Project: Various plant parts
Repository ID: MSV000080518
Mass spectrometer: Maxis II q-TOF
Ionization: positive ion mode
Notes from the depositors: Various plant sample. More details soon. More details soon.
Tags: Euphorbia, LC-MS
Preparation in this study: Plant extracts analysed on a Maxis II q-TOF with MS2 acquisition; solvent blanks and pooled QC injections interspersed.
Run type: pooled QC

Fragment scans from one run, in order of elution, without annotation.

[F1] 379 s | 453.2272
mass/charge;rel_int
83.0506;161
237.1612;49
247.1514;49
265.1551;145
275.1432;75
293.1518;999
294.1543;239
295.1591;46
311.1629;42
393.2038;54

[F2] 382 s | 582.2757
mass/charge;rel_int
193.0823;366
293.1536;71
311.1632;93
333.1436;60
393.1662;136
411.1771;483
412.1799;105
433.1989;153
481.2192;999
482.2217;295
483.2256;70
493.2186;188
523.2300;70
582.2742;537

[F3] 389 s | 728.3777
mass/charge;rel_int
124.0409;143
251.1713;58
279.1758;90
297.1827;171
438.2187;71
485.2507;60
568.2960;80
568.3116;89
583.2566;56
610.2950;209
670.3251;999
671.3289;277
671.3766;67
728.3763;596

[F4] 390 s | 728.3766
mass/charge;rel_int
124.0373;86
191.1119;57
279.1738;168
297.1855;214
420.2026;63
438.2200;64
583.2416;82
583.2579;78
610.3027;250
611.3151;55
628.3055;54
670.3230;999
671.3237;325
728.3724;679

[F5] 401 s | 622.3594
mass/charge;rel_int
83.0504;271
173.0932;146
175.1096;300
201.0929;161
241.1543;137
269.1895;240
279.1695;270
297.1843;999
298.1847;224
315.1982;246
399.2192;141
445.2560;307
545.3088;464
546.3157;179

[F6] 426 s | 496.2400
mass/charge;rel_int
335.1598;369
336.1666;68
395.1802;695
396.1833;234
397.1919;41
435.2129;73
496.2375;999

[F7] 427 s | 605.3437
mass/charge;rel_int
83.0501;211
161.0991;180
180.1132;181
223.1060;237
241.1225;181
245.1495;374
253.1204;999
283.1699;216
297.1867;216
311.1626;492
431.2033;662
471.2331;319
543.2300;210
553.2281;249

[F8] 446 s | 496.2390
mass/charge;rel_int
315.1915;79
316.1961;41
335.1599;408
336.1634;75
395.1820;999
396.1846;245
397.1859;52
417.2582;57
435.2133;126
496.2386;967

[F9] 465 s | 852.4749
mass/charge;rel_int
337.1765;109
437.2303;999
438.2328;282
439.2335;56

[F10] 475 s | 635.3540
mass/charge;rel_int
161.0983;195
211.1441;259
229.1577;281
249.1630;180
251.1310;171
267.1737;742
285.1823;295
295.1670;999
313.1814;567
331.1876;288
373.2019;333
475.2203;252
517.2744;568
518.2887;243

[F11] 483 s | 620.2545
mass/charge;rel_int
105.0345;243
267.1729;83
277.1579;55
295.1675;87
313.1802;88
377.1725;48
437.1919;94
475.2292;67
497.2123;135
537.2463;51
559.2304;999
560.2322;352
561.2336;73
620.2545;131

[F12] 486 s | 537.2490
mass/charge;rel_int
105.0327;141
131.0486;78
201.1256;48
225.1239;57
229.1235;40
267.1710;110
285.1875;64
295.1678;210
313.1791;999
314.1822;110
521.2484;51
537.2459;76

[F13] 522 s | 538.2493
mass/charge;rel_int
267.1750;116
295.1680;91
296.1745;41
327.1947;57
349.1770;111
377.1714;283
378.1738;82
395.1815;96
437.1937;999
438.1960;264
439.1992;51
477.2236;308
478.2283;102
538.2485;579

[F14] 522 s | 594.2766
mass/charge;rel_int
311.1629;67
333.1456;187
334.1489;49
393.1668;496
394.1697;110
433.1991;504
434.2035;167
437.1951;170
477.2262;55
493.2201;999
494.2228;336
495.2270;58
537.2468;445
594.2750;459

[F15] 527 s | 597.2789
mass/charge;rel_int
279.1760;69
297.1838;89
349.1724;40
357.2026;41
377.1732;111
417.2260;114
437.1933;386
438.1953;112
477.2285;101
478.2257;46
537.2455;999
538.2485;298
539.2527;64

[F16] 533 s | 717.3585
mass/charge;rel_int
109.0646;106
147.0804;91
171.1110;87
189.1204;100
209.1092;101
269.1934;113
279.1739;251
295.1662;88
297.1873;215
339.1996;90
357.2073;216
417.2300;999
418.2339;254
657.3322;128

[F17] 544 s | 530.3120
mass/charge;rel_int
83.0512;164
191.1049;150
211.1117;87
225.1260;82
249.1637;125
267.1733;333
277.1579;183
285.1836;139
295.1676;999
296.1700;240
313.1790;910
314.1808;187
395.2197;317
396.2225;100

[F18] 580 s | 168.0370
mass/charge;rel_int
89.0616;209
109.0659;169
110.0563;82
123.0450;102
123.0759;91
125.0890;166
128.0156;69
139.1043;102
150.0247;91
150.0671;250
151.0113;999
151.0915;166
152.0989;74
168.0348;143

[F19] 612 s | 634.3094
mass/charge;rel_int
311.1639;100
333.1447;159
365.1698;41
379.1911;41
393.1662;311
394.1683;87
407.1825;542
408.1855;140
467.2036;999
468.2071;322
469.2113;41
634.3063;473

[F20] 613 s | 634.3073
mass/charge;rel_int
311.1614;59
333.1452;139
379.1824;63
393.1660;331
394.1695;65
407.1826;499
408.1853;146
467.2029;999
468.2091;247
634.3060;409

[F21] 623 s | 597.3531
mass/charge;rel_int
195.1148;114
223.1077;118
255.1726;124
295.1739;113
297.1837;659
298.1841;115
311.1697;158
313.1801;127
357.2039;122
399.2143;999
400.2123;340
459.2372;966
460.2423;238
521.2585;257

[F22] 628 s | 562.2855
mass/charge;rel_int
307.1661;58
335.1606;525
336.1626;101
395.1830;999
396.1842;200
397.1868;41
501.2631;160
502.2685;44
562.2839;617

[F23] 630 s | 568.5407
mass/charge;rel_int
107.0500;23
109.1026;23
133.0645;41
163.0802;22
184.1688;173
203.1432;42
211.1120;20
267.1742;70
295.1671;100
296.1751;27
313.1761;101
314.1807;26
521.2498;25
568.5400;999

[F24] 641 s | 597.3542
mass/charge;rel_int
107.0500;406
149.0984;166
183.1094;133
191.1430;445
225.1275;136
237.1275;194
253.1237;213
267.1741;237
277.1583;250
295.1670;926
296.1677;397
311.1616;263
313.1794;999
373.2022;270

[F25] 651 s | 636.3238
mass/charge;rel_int
333.1455;160
393.1656;334
394.1695;62
407.1812;452
408.1866;111
467.2033;999
468.2071;283
469.2070;41
636.3222;517

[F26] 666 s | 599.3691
mass/charge;rel_int
115.0568;233
133.0996;90
145.0978;82
189.0919;87
193.1553;86
209.0970;190
213.1289;99
253.1219;83
267.1707;155
277.1490;86
295.1701;420
313.1806;999
314.1812;277
599.3719;223

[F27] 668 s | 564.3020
mass/charge;rel_int
307.1638;44
335.1610;564
336.1652;116
395.1817;999
396.1850;284
503.2748;137
504.2801;52
564.3019;623

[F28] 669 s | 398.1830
mass/charge;rel_int
120.0445;42
134.0594;659
135.0612;44
136.0394;182
251.0812;79
255.0771;46
267.1746;61
269.0916;999
270.0947;141
273.0863;141
277.1581;60
295.1662;166
296.1735;44
313.1775;116

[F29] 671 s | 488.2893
mass/charge;rel_int
103.0771;493
104.0796;81
147.1011;647
191.1263;164
207.0847;131
251.1097;363
252.1131;92
295.1359;57
295.1592;72
339.1600;56
381.2134;427
382.2125;138
399.2220;141
488.2865;999

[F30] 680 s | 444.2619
mass/charge;rel_int
103.0761;691
104.0795;51
147.1013;711
148.1055;68
207.0851;90
239.0962;85
295.1370;467
296.1391;94
337.1847;999
338.1859;300
339.1878;85
355.1967;57
444.2622;302

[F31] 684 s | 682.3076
mass/charge;rel_int
283.1701;45
311.1623;48
333.1458;188
334.1479;42
365.1730;61
393.1654;623
394.1692;167
455.1827;430
456.1847;124
515.2050;999
516.2066;281
517.2098;53
559.2661;43
682.3057;704

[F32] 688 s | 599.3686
mass/charge;rel_int
107.0496;224
149.0934;104
175.0748;119
211.1091;131
225.1262;141
267.1702;350
277.1588;295
295.1674;999
296.1713;238
312.1700;159
313.1750;254
314.1856;94
337.1775;221
355.1893;136

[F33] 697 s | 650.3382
mass/charge;rel_int
295.1678;43
311.1651;44
333.1436;116
393.1677;306
394.1681;80
421.1959;477
422.2023;122
481.2202;999
482.2221;283
505.2920;66
506.2886;49
650.3364;598

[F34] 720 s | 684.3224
mass/charge;rel_int
293.1517;54
311.1632;82
333.1445;166
393.1660;575
394.1693;122
455.1838;465
456.1877;109
515.2043;941
516.2073;370
517.2085;68
684.3220;999

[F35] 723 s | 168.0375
mass/charge;rel_int
83.9947;108
89.0601;181
93.0681;117
109.0577;128
124.0892;136
125.0863;210
127.0998;80
142.0196;89
150.0672;153
151.0091;999
151.0632;191
151.0991;404
152.0500;84
168.0363;573

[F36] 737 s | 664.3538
mass/charge;rel_int
333.1414;75
393.1681;242
394.1701;48
435.2128;364
436.2154;107
495.2341;999
496.2387;269
664.3517;683

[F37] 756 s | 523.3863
mass/charge;rel_int
83.0240;129
463.3524;999
464.3562;335
465.3631;69
481.3636;342
482.3686;92
523.3827;68

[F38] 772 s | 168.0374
mass/charge;rel_int
82.0298;136
108.0037;97
109.0009;245
109.0712;233
124.0416;116
125.0871;338
137.0304;111
139.1537;150
140.9533;134
150.0729;328
151.0088;837
151.0954;322
152.0084;126
168.0376;999

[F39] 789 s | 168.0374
mass/charge;rel_int
82.9650;77
105.0760;75
107.0659;70
109.0006;104
109.0827;117
115.1415;79
126.0756;77
127.0752;85
136.0526;75
150.0517;85
151.0103;999
151.0972;225
152.0134;227
168.0367;865

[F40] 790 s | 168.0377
mass/charge;rel_int
101.8512;53
107.9686;60
109.0029;127
109.0788;152
113.0713;52
124.0872;96
125.0801;140
125.0893;158
126.0756;50
132.0710;70
151.0092;999
151.0605;105
151.0955;203
168.0381;418

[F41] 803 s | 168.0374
mass/charge;rel_int
89.0621;78
109.0062;161
109.1033;75
124.0836;83
125.0674;151
125.0898;261
126.0799;137
133.1008;75
140.0837;73
150.0980;134
151.0106;999
151.1006;121
152.0794;77
168.0389;381

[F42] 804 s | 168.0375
mass/charge;rel_int
82.0333;54
85.0325;46
109.0614;80
114.1410;55
125.0707;45
126.0910;40
135.0641;42
141.0583;50
151.0105;999
151.0975;108
168.0367;339

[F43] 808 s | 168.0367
mass/charge;rel_int
85.0417;54
109.0004;129
109.0701;86
125.0664;125
125.0918;276
126.0732;55
126.1000;67
136.9232;100
141.0523;66
149.0742;148
150.0636;261
151.0117;999
151.0969;327
168.0378;589

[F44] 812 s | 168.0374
mass/charge;rel_int
82.0307;239
97.0823;186
108.9996;188
109.0815;197
122.0615;102
124.0526;111
124.0851;215
125.0820;173
126.0197;94
126.0676;189
132.0549;103
151.0125;998
151.1032;150
168.0356;999

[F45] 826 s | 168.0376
mass/charge;rel_int
89.0640;63
108.0842;60
109.0016;107
109.0707;75
110.0772;54
124.0858;42
125.0872;176
127.0482;58
150.0701;135
150.0975;106
151.0127;999
151.0939;177
168.0369;425

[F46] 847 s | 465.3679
mass/charge;rel_int
109.1033;19
121.0992;8
203.0671;11
266.1909;8
407.3163;7
409.3568;10
435.3583;19
445.2982;8
459.7785;8
463.2684;9
463.3170;186
463.3492;172
463.4146;22
465.3706;999

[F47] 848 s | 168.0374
mass/charge;rel_int
95.0536;109
109.0001;425
109.8687;126
110.0563;98
125.0888;534
126.0697;193
140.1048;105
149.1082;121
150.0442;103
150.0661;224
151.0126;999
152.0207;295
152.0940;119
168.0356;810

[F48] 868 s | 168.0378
mass/charge;rel_int
85.0930;59
98.0595;70
102.8828;94
109.0049;203
109.0727;228
110.0793;99
123.0781;93
125.0872;458
150.0247;70
150.1011;82
151.0112;999
151.0885;317
152.0426;72
168.0369;830

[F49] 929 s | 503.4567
mass/charge;rel_int
149.1326;101
191.1760;111
205.1936;210
217.1934;106
311.2314;226
407.3642;369
408.3697;93
424.3632;92
425.3772;999
426.3829;167
427.3814;114
441.2942;383
442.2988;223
501.3292;183

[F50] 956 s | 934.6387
mass/charge;rel_int
415.1743;124
471.2373;135
527.3017;403
528.3022;118
581.2368;115
637.3016;216
693.3630;324
694.3689;163
731.4144;104
749.4252;794
750.4289;297
805.4907;234
806.4888;92
934.6371;999

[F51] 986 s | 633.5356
mass/charge;rel_int
109.1026;93
121.1013;57
149.1309;217
191.1792;309
203.1772;238
205.1925;202
217.1936;168
219.2130;178
245.2251;80
299.2705;57
409.3819;999
410.3886;151
601.5190;77
631.4660;56

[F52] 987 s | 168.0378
mass/charge;rel_int
82.0315;218
83.0628;123
108.0430;121
109.0328;120
121.0774;118
124.0835;150
125.0829;348
126.0700;312
126.1001;232
133.0757;227
150.0692;326
151.0124;999
152.0108;216
168.0349;643

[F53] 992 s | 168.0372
mass/charge;rel_int
109.0783;75
113.0669;86
121.1013;50
123.1155;56
124.0923;68
124.1100;99
125.0841;133
126.0622;176
139.0527;63
150.0670;169
151.0106;999
151.0538;90
151.0905;73
168.0392;203

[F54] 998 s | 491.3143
mass/charge;rel_int
177.0547;45
195.0662;71
457.3858;51
475.3981;766
476.4018;218
477.4031;43
489.3144;999
489.4040;44
491.3131;803

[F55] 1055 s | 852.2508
mass/charge;rel_int
223.0629;215
297.0820;200
299.0614;215
355.0688;577
356.0690;232
357.0677;149
371.1008;999
372.1015;422
373.0971;308
429.0882;203
430.0884;102
445.1198;472
446.1211;220
447.1179;155

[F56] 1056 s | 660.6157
mass/charge;rel_int
137.0064;58
153.0047;74
155.0193;79
171.0121;285
177.0544;193
177.1623;55
223.1689;194
225.0726;71
391.3039;224
392.3059;56
423.3992;145
643.5877;999
644.5901;427
645.5902;185

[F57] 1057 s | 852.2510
mass/charge;rel_int
223.0617;170
297.0812;190
299.0616;189
355.0688;567
356.0694;230
357.0659;123
371.1010;999
372.1009;402
373.0987;304
429.0872;202
445.1192;491
446.1194;244
447.1170;139
503.1073;95

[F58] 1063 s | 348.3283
mass/charge;rel_int
109.1096;185
111.1392;302
164.1524;205
193.1526;224
217.1612;216
230.1377;290
231.1412;185
240.2335;216
248.1513;246
290.1556;999
313.2641;423
330.3224;224
331.2063;230
331.3213;379

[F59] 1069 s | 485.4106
mass/charge;rel_int
163.1468;188
177.1620;151
195.1742;59
231.2104;188
245.2225;86
299.2734;120
407.3660;319
408.3721;99
409.3810;57
425.3767;999
425.4285;58
426.3796;339
427.3847;85
485.4078;288

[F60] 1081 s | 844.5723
mass/charge;rel_int
267.1735;125
277.1574;260
279.1743;653
280.1761;139
295.1679;784
296.1711;159
313.1787;821
314.1814;153
337.1775;158
355.1892;999
356.1918;225
409.2368;142
557.3967;123
635.4313;128

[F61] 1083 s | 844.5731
mass/charge;rel_int
267.1719;104
277.1583;276
279.1734;693
280.1770;106
295.1681;814
296.1733;186
313.1779;788
314.1816;126
337.1768;148
355.1893;999
356.1922;189
409.2361;123
557.3953;82
635.4284;136

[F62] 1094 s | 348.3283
mass/charge;rel_int
89.0648;267
93.0739;149
103.0746;153
125.0910;134
131.0744;236
149.1355;242
183.1736;141
230.1397;674
231.1399;434
248.1534;389
265.0526;134
289.1473;465
290.1607;999
331.2406;184

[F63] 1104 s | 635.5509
mass/charge;rel_int
109.1005;122
123.1159;75
149.1321;225
163.1470;97
191.1790;440
203.1787;85
205.1947;178
217.1936;176
219.2094;73
407.3674;92
409.3811;999
410.3860;200
601.4849;378
602.4806;96

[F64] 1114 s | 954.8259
mass/charge;rel_int
191.1791;168
205.1945;42
219.2101;180
409.3831;999
410.3860;322
469.4043;393
470.4073;135
486.4307;188
487.4333;61

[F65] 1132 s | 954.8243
mass/charge;rel_int
95.0868;41
109.1020;66
149.1323;85
163.1478;61
191.1788;317
192.1827;42
205.1942;96
217.1939;140
219.2099;210
409.3826;999
410.3854;324
469.4041;595
470.4071;208
486.4302;80

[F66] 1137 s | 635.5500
mass/charge;rel_int
95.0882;144
109.1026;161
121.1008;117
135.1160;96
149.1319;283
191.1785;339
203.1784;353
205.1933;229
217.1946;157
409.3823;999
410.3849;206
601.4854;677
602.4860;343
603.4813;101

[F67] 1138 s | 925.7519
mass/charge;rel_int
744.6890;190
745.6926;88
762.6975;999
763.6998;542
764.7040;150
923.0131;155
924.0214;56
925.7497;57

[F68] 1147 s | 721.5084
mass/charge;rel_int
409.3841;12
425.3777;12
607.3940;51
608.3922;12
663.4531;285
664.4537;78
721.5070;999

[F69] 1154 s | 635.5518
mass/charge;rel_int
109.1007;140
133.0680;110
168.0385;168
177.1630;166
191.1782;341
203.1772;193
205.1907;215
217.1921;145
407.3653;150
409.3827;951
410.3843;258
601.4883;999
602.4887;335
603.4895;129

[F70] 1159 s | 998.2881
mass/charge;rel_int
223.0637;154
297.0802;138
299.0606;253
355.0694;637
356.0704;175
359.0276;125
371.1007;999
372.1008;295
373.0963;151
429.0878;409
430.0883;138
445.1190;464
446.1194;178
503.1068;150

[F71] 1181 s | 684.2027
mass/charge;rel_int
167.0568;106
221.0825;97
225.0424;176
239.0943;369
299.0604;133
355.0698;518
356.0721;177
359.0268;276
409.3807;176
410.3849;87
429.0880;999
430.0876;430
431.0879;202
684.2035;546

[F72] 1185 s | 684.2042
mass/charge;rel_int
167.0551;105
221.0832;124
225.0422;145
239.0940;344
295.1015;106
299.0605;163
355.0690;562
356.0691;183
359.0278;313
360.0279;99
429.0881;999
430.0893;422
431.0861;214
684.2037;463

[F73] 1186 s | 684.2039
mass/charge;rel_int
167.0552;89
221.0840;103
225.0417;109
239.0936;334
295.1023;96
299.0619;137
355.0685;530
356.0693;166
359.0280;270
360.0284;77
429.0886;999
430.0895;447
431.0855;188
684.2032;521
